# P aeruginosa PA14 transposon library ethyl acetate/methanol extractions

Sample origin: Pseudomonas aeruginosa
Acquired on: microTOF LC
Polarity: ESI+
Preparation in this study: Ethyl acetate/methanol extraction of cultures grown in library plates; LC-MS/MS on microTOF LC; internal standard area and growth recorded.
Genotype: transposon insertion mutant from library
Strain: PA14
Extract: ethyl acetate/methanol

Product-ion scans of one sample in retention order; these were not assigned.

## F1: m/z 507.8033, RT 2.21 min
70.067 (145), 110.074 (222), 155.097 (179), 191.084 (315), 208.112 (184), 209.094 (249), 217.120 (999), 218.128 (150), 235.123 (151), 238.131 (181), 246.128 (142), 266.126 (430), 300.151 (256), 314.171 (524), 328.181 (146), 328.684 (163), 345.168 (242), 346.153 (237), 363.181 (469), 473.215 (170), 474.216 (234), 491.234 (288)

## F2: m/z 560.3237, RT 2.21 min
71.069 (26), 84.046 (32), 86.096 (57), 118.089 (26), 140.073 (24), 159.083 (36), 169.104 (31), 185.091 (26), 195.080 (29), 199.112 (59), 203.105 (365), 217.121 (999), 218.125 (94), 231.101 (709), 232.106 (101), 245.113 (171), 246.118 (27), 296.162 (27), 326.167 (41), 330.205 (61), 344.189 (36), 374.929 (24)

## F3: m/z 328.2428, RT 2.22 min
70.068 (295), 84.044 (36), 86.098 (62), 116.074 (106), 169.136 (35), 173.063 (39), 174.037 (37), 181.054 (38), 182.099 (37), 183.151 (283), 185.166 (63), 209.115 (39), 213.129 (108), 215.143 (338), 216.139 (89), 227.990 (38), 229.156 (999), 230.161 (43), 231.166 (40), 242.059 (38), 312.168 (36), 322.180 (36)

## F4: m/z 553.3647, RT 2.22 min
70.066 (35), 86.098 (50), 130.050 (36), 147.080 (100), 167.158 (23), 169.136 (32), 183.151 (192), 184.115 (31), 197.132 (36), 211.145 (283), 212.110 (99), 213.122 (25), 227.106 (69), 229.157 (41), 241.151 (38), 244.132 (999), 245.134 (79), 246.133 (28), 327.165 (49), 343.198 (33), 410.191 (27), 440.251 (25)

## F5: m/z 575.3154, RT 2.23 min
70.065 (103), 115.088 (170), 120.084 (170), 136.076 (179), 198.121 (103), 203.106 (145), 215.130 (139), 216.108 (164), 217.134 (999), 226.126 (415), 234.111 (179), 245.132 (300), 314.147 (136), 328.196 (115), 331.164 (557), 332.163 (145), 342.176 (194), 350.155 (109), 354.193 (109), 383.168 (106), 428.219 (987), 447.271 (151)

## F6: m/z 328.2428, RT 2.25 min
70.067 (391), 71.071 (45), 72.080 (44), 98.060 (47), 110.078 (60), 112.046 (55), 116.072 (96), 141.073 (42), 169.139 (92), 172.045 (61), 180.118 (54), 183.156 (93), 191.040 (44), 207.098 (44), 211.151 (77), 213.131 (75), 215.142 (999), 216.149 (131), 223.089 (61), 229.158 (973), 230.161 (88), 322.184 (69)

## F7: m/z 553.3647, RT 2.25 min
86.098 (18), 126.054 (14), 147.081 (93), 148.085 (16), 169.139 (28), 183.152 (157), 184.158 (19), 198.126 (13), 211.148 (215), 212.146 (34), 227.106 (72), 228.104 (16), 229.161 (24), 244.133 (999), 245.137 (102), 246.133 (23), 292.207 (26), 310.215 (62), 311.215 (14), 343.199 (53), 407.264 (13), 440.257 (27)

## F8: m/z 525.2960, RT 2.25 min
86.098 (56), 112.120 (33), 115.095 (32), 130.050 (61), 143.125 (29), 147.079 (135), 155.076 (32), 183.159 (29), 198.124 (50), 213.122 (32), 226.117 (47), 227.105 (113), 244.133 (999), 245.137 (124), 254.146 (45), 269.109 (36), 272.157 (52), 282.118 (46), 314.183 (64), 394.165 (53), 507.166 (32), 523.227 (45)

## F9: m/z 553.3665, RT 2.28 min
70.068 (27), 86.098 (12), 130.053 (18), 147.080 (115), 169.136 (28), 183.152 (126), 197.130 (19), 211.147 (210), 212.150 (19), 227.105 (67), 244.134 (999), 245.136 (86), 292.207 (15), 310.215 (43), 343.201 (22), 407.264 (12), 440.253 (11)

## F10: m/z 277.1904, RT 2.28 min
70.069 (876), 72.083 (244), 84.046 (252), 86.100 (281), 98.060 (232), 130.052 (201), 131.052 (100), 147.079 (295), 151.125 (92), 152.075 (137), 169.137 (336), 170.141 (84), 181.138 (162), 183.152 (999), 197.133 (183), 211.145 (800), 212.150 (107), 227.107 (301), 228.173 (100), 229.108 (74), 244.131 (275), 264.203 (125)

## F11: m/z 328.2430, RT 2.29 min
70.067 (230), 83.062 (37), 86.098 (194), 116.075 (32), 118.089 (31), 119.068 (34), 130.055 (43), 143.155 (43), 169.135 (37), 175.124 (31), 176.095 (32), 181.098 (35), 183.151 (43), 198.090 (39), 199.083 (50), 208.115 (66), 211.151 (46), 215.143 (999), 216.145 (86), 229.157 (452), 296.163 (32), 319.105 (34)

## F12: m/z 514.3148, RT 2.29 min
70.066 (100), 127.088 (86), 132.104 (103), 155.086 (468), 159.077 (79), 169.140 (124), 187.072 (86), 197.130 (233), 229.159 (72), 243.134 (408), 254.147 (106), 256.131 (151), 261.147 (71), 284.126 (999), 285.131 (200), 302.140 (181), 318.168 (214), 355.211 (112), 383.194 (72), 401.205 (66), 415.222 (770), 416.217 (165)

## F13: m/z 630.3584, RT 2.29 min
129.105 (81), 147.079 (162), 148.077 (37), 155.084 (59), 198.126 (39), 222.126 (46), 227.102 (109), 240.142 (99), 244.133 (999), 245.134 (183), 301.153 (33), 304.169 (55), 309.194 (46), 369.195 (74), 374.016 (42), 387.204 (82), 391.203 (126), 392.208 (60), 456.275 (54), 484.260 (53), 594.302 (35), 613.299 (36)

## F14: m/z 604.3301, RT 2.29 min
70.069 (76), 116.075 (142), 136.079 (194), 169.137 (364), 197.133 (489), 227.105 (572), 229.124 (109), 233.129 (463), 234.138 (145), 244.127 (69), 245.119 (84), 261.126 (999), 262.134 (112), 314.187 (70), 326.175 (719), 327.177 (121), 342.184 (81), 360.195 (283), 441.237 (256), 461.240 (159), 489.236 (570), 490.239 (176)

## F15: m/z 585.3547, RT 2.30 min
70.068 (348), 115.088 (253), 183.151 (360), 195.080 (275), 198.126 (300), 211.146 (234), 212.102 (152), 226.123 (999), 227.111 (266), 229.124 (193), 247.133 (322), 258.111 (190), 259.098 (193), 276.129 (164), 311.212 (155), 339.204 (376), 344.193 (190), 355.163 (559), 357.183 (373), 455.220 (326), 468.245 (370), 472.237 (958)

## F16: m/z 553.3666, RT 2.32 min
70.067 (31), 86.098 (16), 130.052 (37), 147.081 (177), 169.136 (16), 183.152 (170), 184.148 (14), 197.133 (24), 211.147 (312), 212.144 (11), 227.106 (78), 228.110 (12), 229.156 (48), 244.134 (999), 245.137 (132), 246.136 (15), 282.219 (15), 292.202 (25), 310.220 (40), 311.212 (18), 343.205 (32), 440.256 (29)

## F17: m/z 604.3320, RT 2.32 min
116.074 (199), 136.079 (388), 169.136 (673), 197.132 (525), 201.125 (83), 227.107 (944), 228.109 (91), 229.125 (165), 233.133 (658), 234.134 (126), 245.117 (137), 261.127 (999), 262.131 (121), 326.173 (931), 327.170 (150), 342.186 (129), 344.185 (91), 360.194 (352), 441.234 (326), 461.240 (157), 489.236 (697), 490.235 (128)

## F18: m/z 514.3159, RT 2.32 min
70.068 (143), 72.081 (173), 98.060 (168), 127.088 (114), 155.085 (522), 156.086 (116), 159.078 (232), 169.135 (175), 187.077 (211), 197.131 (357), 229.155 (281), 243.141 (297), 244.134 (125), 254.152 (302), 261.152 (145), 284.127 (999), 302.141 (234), 318.161 (123), 369.214 (150), 383.193 (275), 415.222 (992), 416.223 (302)

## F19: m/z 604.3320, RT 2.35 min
116.074 (169), 136.078 (539), 169.137 (533), 197.132 (392), 201.129 (59), 209.095 (57), 227.103 (724), 228.107 (128), 229.126 (74), 233.131 (527), 234.132 (118), 245.119 (122), 261.126 (708), 262.129 (81), 326.174 (999), 327.173 (158), 342.182 (88), 360.192 (400), 441.236 (228), 461.237 (150), 489.235 (502), 490.246 (73)

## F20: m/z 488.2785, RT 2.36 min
70.066 (68), 120.084 (249), 130.052 (55), 136.078 (78), 140.068 (37), 147.076 (209), 183.151 (96), 195.114 (46), 201.137 (54), 211.150 (100), 217.136 (394), 218.143 (58), 219.156 (39), 233.129 (74), 244.132 (999), 245.124 (181), 261.128 (54), 279.134 (78), 324.156 (41), 341.185 (723), 341.714 (42), 342.187 (129)

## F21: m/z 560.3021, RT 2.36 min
70.068 (83), 120.081 (27), 141.104 (240), 142.109 (18), 169.099 (290), 170.096 (27), 188.170 (21), 199.123 (27), 217.133 (61), 227.110 (22), 232.131 (21), 245.117 (999), 246.118 (96), 263.145 (24), 264.149 (19), 298.152 (34), 316.167 (86), 360.188 (26), 392.180 (79), 393.183 (18), 440.967 (21), 489.239 (22)

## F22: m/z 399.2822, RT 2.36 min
70.063 (58), 112.066 (61), 143.124 (100), 144.125 (59), 169.037 (65), 171.118 (54), 174.104 (49), 185.133 (47), 191.084 (103), 200.118 (59), 205.103 (65), 211.124 (65), 212.145 (47), 216.147 (47), 227.163 (49), 229.157 (999), 230.163 (124), 249.089 (72), 267.131 (51), 300.168 (47), 305.793 (75), 337.189 (54)

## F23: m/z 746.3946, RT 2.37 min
70.068 (125), 133.074 (133), 186.130 (129), 195.074 (157), 213.065 (114), 217.138 (827), 226.144 (118), 244.164 (999), 245.127 (372), 259.074 (357), 293.136 (125), 309.146 (121), 320.112 (141), 344.189 (118), 346.131 (133), 356.127 (129), 391.241 (165), 415.215 (184), 475.192 (266), 488.301 (251), 682.364 (157), 683.347 (270)

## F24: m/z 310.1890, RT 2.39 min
70.068 (544), 84.078 (252), 102.057 (76), 103.123 (87), 104.055 (147), 120.086 (239), 130.088 (174), 136.077 (100), 147.114 (365), 181.107 (126), 201.106 (82), 208.089 (92), 209.132 (79), 211.087 (221), 217.135 (434), 226.165 (181), 227.123 (163), 244.167 (999), 256.141 (92), 263.099 (108), 300.166 (218), 301.182 (213)

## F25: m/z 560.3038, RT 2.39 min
70.067 (47), 86.098 (12), 98.062 (12), 120.084 (46), 141.104 (148), 169.101 (247), 170.102 (30), 171.118 (12), 199.110 (16), 217.135 (52), 245.117 (999), 246.119 (104), 247.126 (14), 263.139 (15), 270.162 (16), 298.160 (43), 299.157 (15), 316.169 (81), 360.188 (15), 392.186 (60), 393.190 (15), 413.224 (15)

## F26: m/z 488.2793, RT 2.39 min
70.064 (94), 98.060 (58), 120.083 (325), 130.048 (49), 136.077 (82), 147.080 (188), 183.150 (91), 195.115 (104), 197.131 (34), 210.172 (36), 211.147 (98), 217.136 (377), 218.137 (51), 227.110 (85), 244.130 (787), 245.128 (413), 246.132 (89), 261.127 (43), 284.139 (38), 341.184 (999), 342.187 (95), 360.651 (36)

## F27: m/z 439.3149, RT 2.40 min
84.081 (147), 126.056 (87), 133.103 (85), 183.150 (999), 184.100 (90), 184.161 (93), 211.146 (928), 213.124 (341), 214.136 (107), 226.107 (107), 227.046 (124), 229.154 (816), 230.156 (138), 241.078 (93), 272.122 (99), 275.095 (102), 282.095 (104), 326.210 (646), 327.217 (135), 328.144 (102), 333.661 (104), 342.122 (189)

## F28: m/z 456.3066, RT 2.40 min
70.068 (170), 115.088 (103), 132.107 (206), 169.136 (255), 196.147 (113), 197.133 (293), 198.131 (271), 209.093 (83), 226.119 (999), 229.162 (113), 242.153 (742), 243.136 (330), 244.128 (200), 245.131 (156), 260.162 (291), 263.140 (135), 307.176 (142), 325.193 (214), 340.193 (402), 357.214 (959), 358.216 (115), 360.188 (107)

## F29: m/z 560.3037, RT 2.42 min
70.067 (58), 120.084 (89), 141.105 (173), 148.062 (27), 169.101 (311), 170.105 (14), 217.138 (68), 218.144 (16), 230.119 (11), 245.117 (999), 246.122 (120), 263.141 (32), 270.160 (15), 288.167 (28), 298.161 (57), 316.167 (83), 317.172 (25), 392.184 (89), 393.191 (24), 413.241 (15), 414.231 (13), 489.231 (43)

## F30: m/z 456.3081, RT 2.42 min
70.066 (98), 115.091 (73), 116.096 (55), 132.101 (86), 169.138 (233), 197.131 (473), 198.126 (477), 199.127 (72), 214.156 (154), 226.120 (999), 227.122 (88), 242.153 (623), 243.141 (286), 244.136 (200), 260.164 (219), 261.168 (56), 263.145 (123), 340.190 (499), 341.191 (72), 357.215 (931), 358.224 (239), 360.197 (62)

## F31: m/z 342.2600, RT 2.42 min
69.074 (53), 70.066 (183), 84.046 (61), 86.098 (194), 116.075 (48), 129.105 (51), 150.054 (56), 167.153 (56), 183.080 (58), 183.152 (247), 199.096 (66), 200.086 (51), 209.102 (56), 210.085 (50), 211.087 (53), 213.084 (87), 216.119 (56), 229.160 (999), 230.161 (169), 256.059 (50), 266.183 (51), 294.180 (51)

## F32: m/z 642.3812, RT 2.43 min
115.089 (156), 185.168 (67), 198.123 (281), 201.124 (75), 226.123 (999), 227.120 (74), 229.124 (121), 240.108 (77), 245.116 (86), 247.133 (87), 266.157 (81), 268.158 (70), 312.163 (200), 314.178 (139), 355.165 (382), 357.179 (197), 375.188 (135), 376.179 (76), 411.214 (77), 455.214 (115), 472.241 (762), 473.246 (177)

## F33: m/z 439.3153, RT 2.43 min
70.068 (66), 84.046 (70), 86.086 (54), 116.075 (72), 121.093 (64), 126.052 (54), 183.151 (999), 184.160 (193), 192.028 (54), 194.118 (54), 195.126 (62), 211.150 (510), 213.092 (62), 226.069 (56), 226.165 (54), 229.154 (576), 230.157 (60), 237.136 (58), 248.106 (56), 276.101 (58), 326.206 (500), 327.207 (243)

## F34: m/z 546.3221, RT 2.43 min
116.075 (145), 117.080 (74), 136.076 (139), 143.121 (80), 173.130 (85), 226.117 (76), 229.154 (101), 230.116 (92), 233.130 (999), 235.118 (69), 245.108 (130), 261.127 (606), 262.133 (163), 268.181 (69), 279.140 (179), 287.139 (72), 289.151 (72), 295.165 (87), 314.176 (83), 341.209 (83), 364.147 (101), 376.186 (212)

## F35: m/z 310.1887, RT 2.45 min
70.068 (519), 71.071 (50), 84.082 (121), 101.107 (45), 104.055 (266), 106.076 (44), 115.095 (44), 120.084 (559), 129.104 (90), 130.089 (202), 147.115 (566), 153.098 (101), 213.131 (47), 217.138 (322), 218.133 (69), 226.158 (306), 227.155 (53), 244.169 (999), 245.165 (148), 285.284 (45), 294.137 (45), 300.176 (213)

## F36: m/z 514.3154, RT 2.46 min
70.066 (18), 104.057 (18), 142.051 (19), 159.086 (21), 170.041 (22), 171.075 (29), 174.087 (21), 183.153 (19), 187.074 (144), 217.133 (26), 229.157 (999), 230.159 (166), 239.152 (17), 241.119 (25), 243.111 (17), 245.135 (18), 267.134 (23), 284.138 (23), 286.149 (24), 297.216 (17), 325.184 (18), 370.143 (19)

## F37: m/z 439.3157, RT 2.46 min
70.068 (208), 86.098 (214), 98.060 (148), 116.075 (370), 128.064 (69), 136.098 (73), 157.107 (62), 167.148 (96), 183.153 (640), 184.074 (69), 211.146 (950), 212.150 (68), 213.111 (92), 222.081 (71), 229.157 (999), 230.162 (92), 282.160 (62), 326.213 (697), 327.210 (244), 342.144 (96), 354.169 (62), 403.147 (79)

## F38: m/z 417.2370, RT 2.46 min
70.071 (57), 71.069 (52), 84.087 (55), 86.098 (53), 116.075 (79), 117.080 (55), 120.088 (138), 127.090 (807), 155.084 (999), 156.096 (83), 170.058 (50), 189.080 (58), 200.131 (64), 202.110 (185), 217.137 (137), 242.138 (57), 244.165 (137), 245.131 (66), 250.067 (55), 274.159 (112), 281.101 (57), 320.169 (55)

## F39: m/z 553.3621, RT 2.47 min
167.087 (176), 183.147 (106), 210.154 (41), 211.148 (160), 212.107 (278), 213.121 (50), 227.105 (47), 229.159 (999), 239.141 (86), 244.130 (73), 245.122 (52), 267.145 (39), 292.139 (43), 307.175 (49), 308.167 (48), 309.145 (171), 325.190 (164), 343.204 (59), 394.239 (69), 405.202 (40), 406.212 (53), 440.250 (122)

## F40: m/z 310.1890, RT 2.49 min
70.067 (480), 84.084 (108), 85.084 (64), 104.056 (161), 112.079 (48), 120.084 (488), 121.086 (70), 125.075 (92), 129.102 (132), 130.089 (226), 147.116 (760), 165.107 (44), 181.105 (79), 200.119 (58), 217.134 (557), 218.141 (128), 226.160 (112), 227.153 (87), 244.169 (999), 245.160 (159), 255.122 (84), 300.168 (210)

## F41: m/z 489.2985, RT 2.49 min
70.066 (71), 86.102 (50), 116.073 (152), 136.077 (386), 183.151 (924), 184.155 (60), 211.146 (999), 212.153 (61), 217.136 (98), 229.152 (63), 233.130 (923), 234.133 (171), 244.125 (96), 245.130 (170), 261.125 (751), 262.118 (100), 263.138 (190), 279.138 (424), 280.135 (79), 374.209 (87), 376.189 (183), 377.195 (76)

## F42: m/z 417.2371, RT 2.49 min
70.066 (69), 111.076 (45), 116.074 (105), 120.084 (191), 127.090 (933), 155.085 (999), 173.130 (43), 190.090 (42), 200.113 (59), 201.079 (39), 217.136 (104), 218.128 (40), 219.118 (39), 229.163 (57), 244.166 (48), 245.136 (73), 263.142 (178), 292.118 (43), 302.153 (40), 303.146 (73), 337.166 (43), 401.268 (56)

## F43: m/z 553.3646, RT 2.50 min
86.098 (51), 167.083 (61), 183.151 (173), 184.111 (70), 195.079 (107), 211.149 (134), 212.106 (395), 213.108 (46), 229.157 (999), 230.158 (57), 267.136 (99), 292.133 (41), 308.165 (49), 309.152 (129), 310.159 (43), 325.190 (242), 326.183 (48), 327.183 (36), 343.204 (93), 423.223 (38), 440.250 (165), 441.253 (49)

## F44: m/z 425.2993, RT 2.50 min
70.066 (126), 98.060 (69), 99.066 (75), 116.074 (165), 120.078 (69), 166.116 (59), 169.136 (750), 170.134 (259), 173.130 (59), 183.153 (726), 184.156 (92), 197.131 (799), 198.135 (98), 211.147 (999), 212.145 (255), 215.143 (361), 229.162 (124), 234.103 (75), 282.224 (100), 310.215 (106), 312.197 (122), 316.145 (63)

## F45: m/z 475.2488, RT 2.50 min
100.039 (41), 119.054 (35), 120.055 (38), 127.085 (28), 153.075 (33), 154.050 (29), 159.094 (55), 170.016 (32), 171.080 (202), 178.094 (33), 183.150 (97), 219.082 (178), 227.125 (34), 229.155 (999), 230.153 (48), 244.164 (39), 283.189 (31), 294.104 (29), 354.169 (29), 362.179 (43), 378.169 (29), 475.246 (40)

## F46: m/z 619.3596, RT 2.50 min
120.090 (77), 129.099 (102), 155.092 (83), 159.094 (87), 181.095 (81), 197.131 (95), 201.106 (85), 209.135 (77), 213.149 (81), 217.141 (83), 229.105 (296), 244.167 (999), 245.142 (168), 275.138 (73), 376.173 (240), 377.177 (172), 377.859 (73), 379.188 (91), 391.226 (216), 391.350 (73), 392.229 (91), 426.697 (79)

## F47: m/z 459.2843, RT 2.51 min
70.070 (135), 140.136 (68), 156.078 (68), 158.099 (63), 167.120 (63), 169.133 (156), 170.136 (66), 185.166 (63), 195.110 (70), 197.131 (167), 213.118 (110), 226.127 (63), 229.158 (95), 254.105 (78), 263.140 (999), 264.146 (129), 291.138 (101), 303.135 (65), 323.050 (74), 360.191 (616), 361.193 (108), 396.178 (78)

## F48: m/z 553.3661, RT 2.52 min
70.067 (29), 86.099 (43), 167.085 (103), 183.152 (109), 184.111 (83), 195.079 (94), 211.146 (143), 212.106 (369), 213.108 (31), 229.157 (999), 230.160 (97), 239.143 (55), 267.136 (48), 308.164 (72), 309.147 (148), 325.191 (203), 326.180 (99), 343.197 (104), 344.199 (28), 423.229 (51), 440.248 (158), 441.250 (29)

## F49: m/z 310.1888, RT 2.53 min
70.065 (183), 84.083 (253), 104.056 (331), 110.077 (88), 120.090 (118), 129.106 (141), 130.087 (264), 147.120 (183), 153.103 (110), 169.051 (211), 209.127 (168), 217.136 (512), 218.141 (141), 220.076 (138), 221.069 (105), 226.152 (244), 227.155 (115), 238.079 (103), 239.093 (90), 244.169 (999), 245.143 (196), 300.179 (151)

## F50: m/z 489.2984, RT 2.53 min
70.068 (100), 86.096 (96), 116.072 (181), 136.079 (375), 183.151 (606), 184.152 (45), 201.122 (104), 211.147 (684), 212.149 (81), 229.147 (44), 233.131 (999), 234.134 (156), 244.129 (48), 245.125 (50), 261.126 (752), 262.127 (112), 263.139 (263), 279.138 (503), 280.139 (89), 326.199 (42), 374.210 (71), 376.186 (148)

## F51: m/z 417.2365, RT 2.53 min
70.068 (240), 84.081 (59), 116.074 (251), 120.082 (54), 121.086 (42), 127.090 (347), 128.085 (103), 155.085 (999), 156.084 (87), 159.110 (47), 188.109 (42), 189.072 (49), 196.103 (43), 217.130 (92), 261.133 (70), 274.152 (56), 284.144 (41), 290.117 (42), 292.161 (45), 300.003 (41), 302.150 (152), 311.200 (41)

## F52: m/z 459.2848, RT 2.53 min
70.067 (84), 98.063 (72), 127.114 (30), 167.111 (28), 169.137 (328), 170.133 (30), 195.115 (59), 197.131 (156), 198.133 (36), 205.112 (32), 230.122 (30), 239.083 (37), 244.126 (42), 245.132 (27), 248.106 (33), 249.101 (36), 263.141 (999), 264.148 (76), 265.148 (48), 360.193 (535), 361.196 (148), 453.082 (27)

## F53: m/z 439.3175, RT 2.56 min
70.068 (118), 86.098 (73), 98.063 (75), 99.066 (17), 116.073 (12), 126.061 (22), 127.063 (24), 134.150 (11), 167.125 (12), 183.152 (414), 184.150 (41), 195.115 (50), 211.146 (301), 212.151 (37), 229.158 (999), 230.162 (99), 295.247 (11), 324.233 (33), 326.210 (703), 327.213 (70), 328.216 (17), 416.177 (13)

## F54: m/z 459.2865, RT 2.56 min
70.066 (79), 72.082 (38), 98.063 (35), 126.062 (46), 153.140 (33), 154.084 (44), 166.089 (43), 167.112 (33), 169.137 (361), 170.137 (43), 195.117 (82), 197.131 (262), 198.136 (29), 217.132 (37), 229.150 (59), 245.137 (46), 263.143 (999), 264.147 (131), 328.180 (26), 348.192 (36), 360.195 (675), 361.199 (148)

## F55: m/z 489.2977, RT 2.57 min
70.067 (59), 98.058 (54), 116.075 (33), 120.084 (194), 136.077 (52), 149.072 (28), 154.076 (119), 187.070 (30), 211.148 (47), 217.138 (108), 226.117 (50), 233.126 (74), 234.132 (46), 245.131 (999), 246.135 (156), 247.049 (32), 261.123 (79), 263.141 (91), 271.125 (35), 279.139 (37), 334.246 (31), 344.185 (53)

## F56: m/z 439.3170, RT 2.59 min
70.068 (105), 86.098 (148), 98.062 (48), 116.076 (23), 126.057 (30), 167.129 (12), 183.153 (436), 184.156 (41), 195.114 (45), 197.167 (11), 211.148 (318), 212.150 (37), 229.158 (999), 230.161 (103), 308.198 (11), 326.209 (716), 327.212 (108), 328.222 (14)

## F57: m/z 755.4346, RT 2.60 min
86.098 (110), 167.083 (72), 184.111 (100), 195.079 (47), 212.105 (768), 213.104 (58), 226.120 (46), 229.157 (999), 230.159 (89), 264.135 (42), 309.153 (74), 316.151 (138), 326.180 (66), 343.197 (96), 354.166 (40), 355.165 (40), 413.205 (66), 423.229 (65), 440.252 (613), 441.252 (154), 510.217 (42), 527.240 (61)

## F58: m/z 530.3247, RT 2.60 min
70.068 (45), 86.098 (95), 127.092 (129), 155.086 (205), 165.066 (47), 182.143 (52), 188.074 (51), 217.136 (102), 218.141 (75), 225.131 (59), 226.122 (48), 229.158 (999), 230.163 (99), 236.126 (54), 245.133 (73), 246.132 (62), 286.178 (95), 302.146 (81), 371.211 (55), 383.231 (177), 384.249 (82), 444.159 (58)

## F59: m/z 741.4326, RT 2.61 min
120.085 (111), 155.082 (163), 183.156 (257), 184.153 (98), 213.097 (102), 217.135 (406), 224.144 (131), 230.119 (999), 245.131 (215), 252.130 (125), 302.148 (102), 337.228 (334), 365.220 (529), 399.193 (98), 440.246 (109), 484.292 (306), 485.283 (123), 494.287 (105), 512.286 (591), 513.292 (141), 594.323 (209), 595.312 (107)

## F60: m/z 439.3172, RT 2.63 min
70.067 (116), 86.098 (105), 98.063 (51), 116.072 (25), 126.059 (62), 167.152 (17), 183.152 (605), 184.156 (91), 195.119 (18), 211.146 (553), 212.151 (66), 229.158 (999), 230.162 (128), 255.175 (12), 304.135 (11), 323.658 (12), 324.228 (19), 325.232 (20), 326.209 (588), 327.214 (74), 328.217 (21), 330.852 (13)
